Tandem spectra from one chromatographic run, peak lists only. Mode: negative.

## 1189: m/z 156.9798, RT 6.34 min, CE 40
strong (>30%): 113.9249
weak (<5%): 97.9298 114.9328 130.9277

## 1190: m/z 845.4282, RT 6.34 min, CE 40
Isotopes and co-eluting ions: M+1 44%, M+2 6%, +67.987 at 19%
strong (>30%): 78.9574 196.8943 845.4252
medium (5-30%): 77.9082 88.9871 94.9744 99.9246 106.9373 115.9193 179.8917 233.8799 255.2322 500.1939

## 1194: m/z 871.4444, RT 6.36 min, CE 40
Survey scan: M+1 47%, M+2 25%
strong (>30%): 78.9576 871.4332
medium (5-30%): 98.9474 99.9244 115.9192 116.9271 152.9951 179.8912 196.8944 241.0117 283.2623 303.2291

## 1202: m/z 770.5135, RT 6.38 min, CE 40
strong (>30%): 78.9575 327.2335 770.5164
medium (5-30%): 59.0123 140.0106 196.0379 283.2433 442.2733 460.2838
weak (<5%): 163.0150 229.1972 279.2335 369.0123 425.1328

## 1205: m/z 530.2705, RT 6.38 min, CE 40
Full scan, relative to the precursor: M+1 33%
strong (>30%): 99.9244 115.9193 116.9272 160.8925 161.8932
medium (5-30%): 73.9965 78.0455 81.0795 117.9347 137.1563 144.9224 271.2615 469.7101 485.2762

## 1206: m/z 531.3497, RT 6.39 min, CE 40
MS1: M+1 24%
strong (>30%): 162.8925
medium (5-30%): 61.0088 99.9244 115.9193 116.9195 161.8932 531.3494
weak (<5%): 100.9248 116.9269 117.9353 130.1339 132.8438 299.8167

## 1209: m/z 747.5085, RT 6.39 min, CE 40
strong (>30%): 78.9575 687.5465
medium (5-30%): 168.0422
weak (<5%): 96.9683 122.9839

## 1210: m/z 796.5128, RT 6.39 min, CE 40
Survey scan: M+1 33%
strong (>30%): 78.9574 255.2343 303.2329
medium (5-30%): 61.0066 188.0316 242.2044 265.1176 326.9282 329.2465 344.7822

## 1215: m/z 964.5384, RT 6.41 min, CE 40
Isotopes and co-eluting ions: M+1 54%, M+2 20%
strong (>30%): 115.9193
medium (5-30%): 158.9745
weak (<5%): 99.9244 116.9270 132.9222

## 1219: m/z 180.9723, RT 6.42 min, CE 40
strong (>30%): 92.9923 136.9825
medium (5-30%): 68.9940 117.0143 132.9894 140.9959 160.9844 180.9726
weak (<5%): 94.9930 108.9894 161.0016

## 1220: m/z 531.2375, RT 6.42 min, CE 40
strong (>30%): 162.8927 531.2389
medium (5-30%): 115.9194 138.9180 161.8931 162.1834 350.1330 471.0159

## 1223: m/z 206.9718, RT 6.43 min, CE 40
strong (>30%): 75.0015 92.9944 118.9917 162.9819 164.8945
medium (5-30%): 68.9941 69.9846 111.0426 116.9945 140.9947 166.9918 186.9992 203.9688 206.9723

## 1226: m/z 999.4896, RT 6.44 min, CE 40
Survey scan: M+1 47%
strong (>30%): 90.9219 90.9321 91.9300 107.9247 149.9357 193.9259
medium (5-30%): 89.9243 109.9405 146.9225 192.9277 209.0726 331.2208 397.8116 946.3300

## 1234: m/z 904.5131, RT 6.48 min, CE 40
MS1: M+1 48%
strong (>30%): 98.9476
weak (<5%): 82.9526 242.2962 393.3119 402.2828 415.7209 427.0655 468.0060

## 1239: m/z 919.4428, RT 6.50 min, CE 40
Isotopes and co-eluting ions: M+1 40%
strong (>30%): 78.9574 563.2047
medium (5-30%): 68.9942 112.9842 187.8926 196.0375 214.9409 270.9652 460.2860 461.2872 533.1960 620.0753 827.4367 878.1371

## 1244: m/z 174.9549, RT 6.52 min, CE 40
strong (>30%): 118.9650 146.9600
medium (5-30%): 100.9246 154.9916
weak (<5%): 72.9919 116.9190 161.0116 174.9550

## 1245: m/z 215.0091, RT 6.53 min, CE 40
strong (>30%): 215.0099
medium (5-30%): 116.9942 128.9943 144.0079 166.9915 194.9869
weak (<5%): 125.0953 154.9943 171.1026 175.0006 195.0057

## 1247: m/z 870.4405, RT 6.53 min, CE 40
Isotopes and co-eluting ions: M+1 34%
strong (>30%): 78.9575 99.9243 179.8909 196.8943 526.2034 870.4446
medium (5-30%): 98.9475 114.9473 115.9192 121.0969 141.9590 180.8995 399.2292 852.4269

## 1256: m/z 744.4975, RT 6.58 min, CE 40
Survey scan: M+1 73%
strong (>30%): 78.9573 327.2324 744.4977
medium (5-30%): 65.9740 70.0682 97.9359 276.0520 283.2430 715.3017

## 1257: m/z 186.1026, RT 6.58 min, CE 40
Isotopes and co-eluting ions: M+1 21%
strong (>30%): 186.1029
medium (5-30%): 142.8962 170.0716
weak (<5%): 92.9946 99.9239 110.8749 116.9942 153.1067 158.8922

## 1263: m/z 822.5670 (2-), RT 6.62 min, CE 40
strong (>30%): 762.5464
medium (5-30%): 281.2469 283.2422 303.2319 327.2328 452.3155 735.5031
weak (<5%): 192.1758 269.2468 520.5494 649.7325 1153.6549 1189.5784 1352.0685

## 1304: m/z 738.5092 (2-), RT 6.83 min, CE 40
strong (>30%): 279.2327 738.5122
medium (5-30%): 277.2181 281.2498
weak (<5%): 138.2148 179.0591 406.9281 476.2790 630.8187 956.9891 1148.0188 1151.6516 1183.0212 1274.5446

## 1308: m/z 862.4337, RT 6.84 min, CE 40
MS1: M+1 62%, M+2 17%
strong (>30%): 78.9575 99.9242 196.8942 255.2333 862.4339
medium (5-30%): 115.9195 141.9590 152.9948 179.8914 518.1977 760.5039 802.3937 802.5730 844.4227

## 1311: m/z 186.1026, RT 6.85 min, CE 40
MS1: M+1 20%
strong (>30%): 186.1028
medium (5-30%): 145.0757 170.0717
weak (<5%): 99.9244 116.9942 140.9704 166.9914

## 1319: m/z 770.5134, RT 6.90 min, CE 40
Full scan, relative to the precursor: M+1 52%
strong (>30%): 78.9575 327.2335
medium (5-30%): 120.1537 221.1658 281.2266 283.2429 286.8879 332.2908 460.2829 504.2653 657.7363 659.6573 737.3940 770.5186

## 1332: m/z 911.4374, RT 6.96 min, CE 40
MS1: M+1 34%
strong (>30%): 78.9575 555.2013
medium (5-30%): 97.8946 181.8055 196.0371 255.2344 256.2389 308.3247 340.1588 359.1901 459.5099 511.2181 819.4415

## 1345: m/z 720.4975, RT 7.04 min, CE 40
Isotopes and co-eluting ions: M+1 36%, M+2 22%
strong (>30%): 78.9573 301.2172 720.4995
medium (5-30%): 257.2275 261.9573 284.8399 358.7972 418.2731 436.2863 469.0869 550.8137 573.3240 672.1119

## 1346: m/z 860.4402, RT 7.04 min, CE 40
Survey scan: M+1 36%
strong (>30%): 78.9575 152.9945 255.2329 309.2793 860.4349
medium (5-30%): 97.9300 113.9244 177.8955 194.9001 445.2730 516.2047 530.9197 773.5181 817.8048

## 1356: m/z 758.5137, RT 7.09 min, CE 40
strong (>30%): 327.2333 448.2873
medium (5-30%): 53.0491 78.9576 132.0213 156.8204 283.2433 284.9532 466.3593 758.5126

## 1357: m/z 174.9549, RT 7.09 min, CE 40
strong (>30%): 118.9650 146.9601
medium (5-30%): 154.9918

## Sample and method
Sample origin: Mus musculus
Acquired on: Thermo Q Exactive Plus Orbitrap
Sample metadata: method: negative ion mode, reversed phase C18; genotype: Fgf21 floxed control (wild type); time: 2 weeks post-surgery; treatment: transverse aortic constriction; material: heart; surgery: TAC
Project: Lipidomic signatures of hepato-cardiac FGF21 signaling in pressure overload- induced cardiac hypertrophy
